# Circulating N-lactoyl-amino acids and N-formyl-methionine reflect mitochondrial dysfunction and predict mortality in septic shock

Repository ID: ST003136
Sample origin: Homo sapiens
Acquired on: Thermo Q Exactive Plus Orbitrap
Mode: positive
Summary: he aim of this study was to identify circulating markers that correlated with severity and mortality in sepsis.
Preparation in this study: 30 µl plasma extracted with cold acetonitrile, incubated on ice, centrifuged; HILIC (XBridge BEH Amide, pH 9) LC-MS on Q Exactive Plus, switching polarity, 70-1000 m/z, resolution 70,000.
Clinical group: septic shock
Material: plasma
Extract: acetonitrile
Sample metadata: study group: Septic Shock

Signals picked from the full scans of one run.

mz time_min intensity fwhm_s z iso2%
185.038 3.75 4.6e5 6 - -
337.175 3.75 2.9e5 8 1 -
132.989 3.75 2.9e5 6 - -
188.128 3.75 2.7e5 6 - -
142.123 3.75 2.6e5 6 - -
203.048 3.75 2.2e5 4 - -
255.097 3.75 2.0e5 5 - -
303.134 3.75 1.9e5 8 - -
141.048 3.75 1.5e5 5 - -
217.107 3.75 1.4e5 7 - -
259.049 3.75 1.3e5 5 - -
384.158 3.75 1.3e5 7 - -
157.061 3.75 1.2e5 6 - -
153.091 3.75 1.2e5 6 - -
124.112 3.75 1.2e5 5 - -
102.055 3.75 1.1e5 25 - -
160.097 3.75 1.0e5 6 - -
120.011 3.75 1.0e5 28 - -
425.209 3.75 9.0e4 6 - -
186.076 3.75 9.0e4 6 - -
158.081 3.75 8.7e4 18 - -
125.096 3.75 7.5e4 5 - -
149.081 3.75 6.8e4 5 - -
172.097 3.75 6.7e4 16 - -
235.117 3.75 6.4e4 7 - -
97.076 3.75 6.0e4 25 - -
168.032 3.75 5.9e4 7 - -
173.081 3.75 5.9e4 11 - -
156.102 3.75 5.6e4 14 - -
155.070 3.75 5.5e4 32 - -
221.041 3.75 5.0e4 14 - -
146.081 3.75 4.9e4 16 - -
173.092 3.75 3.5e4 21 - -
174.076 3.75 3.4e4 14 - -
182.048 3.77 3.2e5 5 - -
261.144 3.77 2.0e5 7 - -
170.970 3.77 1.9e5 6 - -
455.161 3.77 1.6e5 6 - -
231.134 3.77 1.5e5 7 - -
204.087 3.77 1.4e5 10 - -
182.081 3.77 1.4e5 17 - -
345.014 3.77 1.1e5 5 - -
340.168 3.77 1.1e5 6 - -
204.123 3.77 8.5e4 6 - -
190.107 3.77 7.0e4 15 - -
107.085 3.77 6.9e4 7 - -
95.085 3.77 6.7e4 27 - -
135.080 3.77 6.5e4 13 - -
230.140 3.77 5.1e4 32 - -
93.021 3.77 5.1e4 41 - -
500.285 3.77 5.0e4 12 - -
187.071 3.77 4.7e4 6 - -
109.101 3.77 4.1e4 27 - -
193.122 3.77 3.6e4 12 - -
175.071 3.79 5.5e5 8 - -
254.220 3.79 3.7e5 7 - -
271.092 3.79 3.6e5 8 1 -
196.060 3.79 3.2e5 6 - -
524.369 3.79 3.1e5 6 1 -
85.028 3.79 2.6e5 8 - -
301.118 3.79 2.5e5 17 1 -
337.252 3.79 2.3e5 6 1 -
252.125 3.79 2.2e5 6 - -
286.139 3.79 1.8e5 7 - -
132.102 3.79 1.5e5 8 - -
256.224 3.79 1.5e5 7 - -
144.982 3.79 1.5e5 19 - -
454.316 3.79 1.2e5 6 - -
187.096 3.79 1.1e5 10 - -
123.055 3.79 9.9e4 23 - -
139.087 3.79 8.6e4 39 - -
229.154 3.79 8.3e4 5 - -
365.320 3.79 8.0e4 10 - -
146.980 3.79 7.2e4 17 - -
153.066 3.79 7.1e4 38 - -
119.085 3.79 7.0e4 31 - -
105.070 3.79 7.0e4 14 - -
126.055 3.79 6.2e4 18 - -
128.062 3.79 6.2e4 5 - -
268.102 3.79 5.6e4 5 - -
97.065 3.79 4.9e4 22 - -
145.101 3.79 4.5e4 12 - -
110.060 3.79 4.4e4 26 - -
122.060 3.79 4.2e4 38 - -
491.166 3.79 4.0e4 13 - -
154.061 3.79 4.0e4 28 - -
300.134 3.79 3.9e4 15 - -
159.117 3.79 3.7e4 6 - -
164.070 3.79 3.4e4 17 - -
118.068 3.79 3.4e4 37 - -
150.112 3.81 2.7e5 6 - -
504.271 3.81 2.6e5 7 1 -
120.044 3.81 2.4e5 6 - -
510.280 3.81 2.3e5 7 1 -
180.102 3.81 1.8e5 8 - -
196.046 3.81 1.6e5 5 - -
189.069 3.81 1.4e5 8 - -
138.055 3.81 1.4e5 12 - -
298.128 3.81 1.0e5 5 - -
616.405 3.81 1.0e5 6 1 -
258.081 3.81 9.4e4 6 - -
323.171 3.81 8.2e4 16 - -
555.309 3.81 7.8e4 5 - -
279.159 3.81 7.8e4 8 - -
130.159 3.81 7.6e4 39 - -
761.302 3.81 7.0e4 9 - -
531.310 3.81 6.9e4 5 - -
251.128 3.81 6.2e4 7 - -
128.107 3.81 5.9e4 39 - -
194.102 3.81 5.6e4 23 - -
568.239 3.81 5.3e4 6 - -
269.059 3.81 5.1e4 6 - -
93.065 3.81 4.3e4 22 - -
290.105 3.81 3.8e4 10 - -
157.097 3.81 3.6e4 26 - -
275.095 3.81 3.5e4 11 - -
100.022 3.83 5.5e5 6 - -
244.065 3.83 3.2e5 7 - -
337.142 3.83 1.8e5 17 - -
266.139 3.83 1.8e5 10 - -
251.075 3.83 1.1e5 6 - -
599.378 3.83 7.2e4 5 - -
243.069 3.83 7.1e4 6 - -
317.056 3.83 6.8e4 21 - -
369.315 3.83 5.0e4 6 - -
272.070 3.83 4.4e4 7 - -
296.151 3.83 3.4e4 7 - -
124.087 3.85 5.9e5 52 1 -
162.055 3.85 5.8e5 6 - -
100.112 3.85 3.2e5 21 - -
269.138 3.85 2.6e5 5 - -
299.139 3.85 2.3e5 14 1 -
387.325 3.85 2.1e5 7 - -
99.055 3.85 1.9e5 86 - -
118.065 3.85 1.8e5 11 - -
305.149 3.85 1.7e5 9 - -
528.316 3.85 1.4e5 6 - -
246.043 3.85 1.4e5 6 - -
206.117 3.85 1.2e5 9 - -
274.118 3.85 1.0e5 5 - -
264.053 3.85 9.9e4 6 - -
167.045 3.85 8.9e4 6 - -
335.123 3.85 7.7e4 11 - -
621.360 3.85 6.6e4 4 - -
346.064 3.85 5.9e4 5 - -
180.087 3.85 5.0e4 16 - -
401.210 3.85 4.8e4 5 - -
299.237 3.85 4.7e4 8 - -
312.155 3.85 4.6e4 23 - -
246.157 3.85 4.6e4 9 - -
281.186 3.85 4.5e4 5 - -
138.066 3.85 4.0e4 15 - -
183.076 3.85 3.4e4 23 - -
247.167 3.85 3.3e4 7 - -
298.114 3.87 6.6e5 7 1 -
257.226 3.87 5.7e5 5 1 -
166.072 3.87 4.0e5 9 - -
98.071 3.87 1.8e5 38 - -
646.415 3.87 1.6e5 6 - -
269.088 3.87 1.5e5 7 - -
698.232 3.87 1.5e5 6 1 -
347.185 3.87 1.3e5 6 - -
408.179 3.87 9.9e4 15 - -
270.170 3.87 8.6e4 6 - -
399.326 3.87 7.6e4 5 - -
651.370 3.87 7.4e4 6 - -
235.133 3.87 7.2e4 6 - -
498.269 3.87 6.9e4 5 - -
834.318 3.87 6.3e4 9 - -
587.203 3.87 6.2e4 5 - -
629.389 3.87 6.1e4 4 - -
188.092 3.87 6.1e4 17 - -
143.107 3.87 5.7e4 5 - -
704.254 3.87 5.6e4 6 - -
315.080 3.87 5.4e4 15 - -
381.315 3.87 5.2e4 5 - -
209.117 3.87 5.0e4 10 - -
163.054 3.87 4.9e4 13 - -
254.824 3.87 4.2e4 12 - -
222.076 3.87 3.7e4 7 - -
203.081 3.87 3.4e4 14 - -
206.150 3.89 8.9e5 5 1 -
173.128 3.89 4.7e5 13 1 -
430.316 3.89 3.9e5 6 1 -
482.228 3.89 2.0e5 6 1 -
288.092 3.89 1.3e5 9 - -
315.232 3.89 1.2e5 5 - -
245.096 3.89 1.1e5 4 - -
131.070 3.89 7.5e4 12 - -
445.160 3.89 6.9e4 15 - -
339.146 3.89 6.7e4 6 - -
630.387 3.89 6.5e4 6 - -
250.119 3.89 6.1e4 8 - -
319.129 3.89 5.7e4 5 - -
300.180 3.89 5.6e4 8 - -
142.061 3.89 5.4e4 37 - -
417.336 3.89 5.4e4 5 - -
207.138 3.89 5.3e4 5 - -
720.215 3.89 5.2e4 6 - -
274.165 3.89 5.2e4 5 - -
178.053 3.89 5.2e4 11 - -
210.113 3.89 4.6e4 5 - -
271.065 3.89 4.2e4 5 - -
288.119 3.89 4.1e4 5 - -
263.139 3.89 4.0e4 6 - -
116.082 3.89 3.3e4 33 - -
80.948 3.91 5.9e5 15 - -
168.065 3.91 2.5e5 8 - -
96.922 3.91 1.7e5 15 - -
171.063 3.91 1.5e5 6 - -
89.035 3.91 8.6e4 16 - -
189.087 3.91 6.2e4 8 - -
279.101 3.91 5.0e4 10 - -
162.022 3.91 4.1e4 8 - -
549.266 3.91 3.7e4 5 - -
263.103 3.93 2.3e5 6 - -
155.045 3.93 2.0e5 8 - -
134.027 3.93 1.5e5 9 - -
197.102 3.93 1.3e5 6 - -
237.087 3.93 1.3e5 5 - -
172.072 3.93 1.2e5 8 - -
544.308 3.93 1.2e5 9 - -
85.040 3.93 1.1e5 73 - -
186.112 3.93 7.2e4 10 - -
88.022 3.93 6.6e4 9 - -
223.108 3.93 5.4e4 6 - -
293.047 3.93 4.6e4 5 - -
129.055 3.93 3.4e4 6 - -
205.101 3.96 5.2e5 5 - -
219.084 3.96 5.1e5 8 - -
186.062 3.96 2.9e5 5 - -
82.945 3.96 2.4e5 15 - -
323.160 3.96 8.6e4 8 - -
196.865 3.96 6.5e4 13 - -
343.005 3.96 6.3e4 11 - -
256.820 3.96 5.0e4 12 - -
112.896 3.96 4.9e4 13 - -
123.084 3.96 4.7e4 13 - -
170.081 3.96 4.0e4 8 - -
140.903 3.96 3.9e4 10 - -
196.097 3.96 3.5e4 5 - -
183.069 3.98 3.6e5 9 - -
128.932 3.98 1.6e5 23 - -
158.027 3.98 1.6e5 5 - -
141.102 3.98 1.1e5 10 - -
238.071 3.98 1.0e5 6 - -
275.106 3.98 9.9e4 6 - -
287.100 3.98 6.9e4 17 - -
98.919 3.98 6.7e4 14 - -
501.263 3.98 6.6e4 5 - -
198.862 3.98 6.6e4 13 - -
138.906 3.98 6.3e4 11 - -
437.034 3.98 6.1e4 5 - -
195.088 3.98 5.9e4 8 - -
102.037 3.98 5.8e4 10 - -
174.112 3.98 5.8e4 16 - -
444.152 3.98 5.7e4 13 - -
345.003 3.98 5.3e4 11 - -
244.850 3.98 4.2e4 8 - -
246.847 3.98 4.0e4 8 - -
214.138 3.98 3.7e4 5 - -
313.100 3.98 3.4e4 8 - -
341.008 3.98 3.3e4 11 - -
175.090 4.00 8.6e5 14 1 5
73.076 4.00 1.1e5 6 - -
190.077 4.00 3.4e4 8 - -
542.289 4.02 2.7e5 7 1 -
176.037 4.02 1.8e5 6 - -
104.992 4.02 1.3e5 11 - -
205.050 4.02 8.9e4 6 - -
136.048 4.02 7.0e4 5 - -
160.133 4.02 6.6e4 8 - -
212.103 4.02 3.3e4 5 - -
86.096 4.04 7.8e5 7 - -
244.154 4.04 6.9e5 7 - -
157.076 4.04 1.8e5 4 - -
428.300 4.04 1.4e5 6 - -
265.035 4.04 1.3e5 7 - -
263.154 4.04 1.1e5 5 - -
175.086 4.04 1.0e5 5 - -
430.161 4.04 4.7e4 5 - -
169.133 4.04 4.4e4 8 - -
146.060 4.06 8.4e5 5 - -
91.054 4.06 6.5e5 5 - -
409.186 4.06 2.3e5 6 - -
176.128 4.06 1.5e5 7 - -
170.060 4.06 1.3e5 4 - -
607.312 4.08 4.5e5 12 1 -
759.285 4.08 3.3e5 9 1 -
130.065 4.08 2.8e5 7 - -
810.599 4.08 2.1e5 14 1 -
291.031 4.08 1.9e5 12 - -
806.566 4.08 1.3e5 10 - -
268.104 4.08 1.2e5 5 - -
301.118 4.08 1.1e5 12 - -
78.046 4.08 9.3e4 8 - -
281.031 4.10 7.9e5 5 - -
93.070 4.10 5.8e5 3 - -
475.133 4.10 5.6e5 6 1 -
397.110 4.10 3.8e5 9 - -
303.170 4.10 3.8e5 9 - -
631.395 4.10 3.7e5 7 1 -
425.187 4.10 3.6e5 37 - -
126.012 4.10 3.6e5 7 - -
456.212 4.10 2.9e5 6 - -
105.070 4.10 2.6e5 8 - -
79.054 4.10 2.6e5 5 - -
353.170 4.10 2.5e5 8 - -
117.057 4.10 1.9e5 8 - -
786.599 4.10 1.9e5 18 1 -
668.399 4.10 1.8e5 9 - -
260.047 4.10 1.8e5 6 - -
359.111 4.10 1.7e5 8 - -
117.114 4.10 1.6e5 9 - -
226.024 4.10 1.4e5 10 - -
427.184 4.10 1.3e5 31 - -
176.139 4.10 1.2e5 19 - -
257.074 4.10 1.1e5 5 - -
380.256 4.10 1.0e5 21 - -
92.057 4.10 1.0e5 10 - -
584.171 4.10 1.0e5 6 - -
623.306 4.10 7.0e4 14 - -
641.318 4.10 5.8e4 10 - -
163.086 4.12 8.0e5 7 - -
77.038 4.12 7.5e5 7 1 -
758.568 4.12 6.6e5 16 1 -
175.079 4.12 6.5e5 6 - -
174.055 4.12 5.8e5 7 - -
102.046 4.12 4.9e5 6 - -
148.076 4.12 4.3e5 7 - -
74.023 4.12 3.7e5 6 - -
119.073 4.12 3.6e5 6 - -
121.065 4.12 3.0e5 7 - -
214.047 4.12 2.8e5 6 - -
210.089 4.12 2.7e5 8 - -
188.176 4.12 2.5e5 37 - -
198.062 4.12 2.4e5 6 - -
104.062 4.12 2.2e5 7 - -
651.371 4.12 1.9e5 9 - -
358.999 4.12 1.8e5 8 - -
150.055 4.12 1.7e5 8 - -
204.087 4.12 1.7e5 9 - -
232.071 4.12 1.4e5 5 - -
605.296 4.12 1.4e5 8 - -
104.049 4.12 1.4e5 8 - -
236.170 4.12 1.3e5 6 - -
99.066 4.12 1.3e5 12 - -
338.151 4.12 1.2e5 38 - -
97.040 4.12 9.6e4 103 - -
92.037 4.12 9.2e4 14 - -
627.176 4.12 9.1e4 6 - -
110.071 4.12 8.4e4 58 - -
594.335 4.12 8.2e4 10 - -
780.550 4.12 7.5e4 14 - -
781.266 4.12 6.5e4 8 - -
301.154 4.12 6.1e4 12 - -
82.053 4.12 5.0e4 65 - -
303.095 4.14 8.6e5 6 - -
782.568 4.14 3.3e5 18 1 -
477.213 4.14 2.9e5 9 1 -
794.467 4.14 2.8e5 6 1 -
320.127 4.14 2.8e5 5 - -
483.122 4.14 2.7e5 7 - -
440.116 4.14 2.6e5 8 - -
275.124 4.14 2.3e5 8 - -
646.415 4.14 1.8e5 8 1 -
319.069 4.14 1.5e5 5 - -
158.117 4.14 1.5e5 9 - -
244.063 4.14 1.3e5 7 - -
269.030 4.14 1.2e5 6 - -
339.166 4.14 1.2e5 6 - -
115.075 4.14 9.8e4 8 - -
170.092 4.14 9.8e4 18 - -
808.581 4.14 9.6e4 13 - -
321.181 4.14 9.1e4 9 - -
315.993 4.14 7.7e4 12 - -
106.065 4.14 7.3e4 9 - -
85.028 4.16 3.3e5 8 - -
120.038 4.16 2.1e5 8 - -
654.228 4.16 1.8e5 13 1 -
302.196 4.16 1.7e5 12 - -
473.117 4.16 1.4e5 8 - -
448.305 4.16 9.0e4 7 - -
488.239 4.16 8.6e4 6 - -
451.136 4.17 6.0e5 10 1 -
490.285 4.17 2.4e5 3 - -
763.317 4.17 1.2e5 13 - -
260.075 4.17 1.1e5 6 - -
632.363 4.17 8.2e4 8 - -
408.179 4.17 5.7e4 11 - -
238.093 4.17 5.3e4 5 - -
372.195 4.19 8.4e5 6 1 -
446.259 4.19 7.3e5 5 - -
589.301 4.19 5.6e5 11 1 -
760.583 4.19 3.2e5 18 1 -
765.333 4.19 3.1e5 9 1 -
304.161 4.19 3.1e5 7 - -
613.299 4.19 2.2e5 7 - -
326.146 4.19 1.9e5 8 - -
182.081 4.19 1.6e5 8 - -
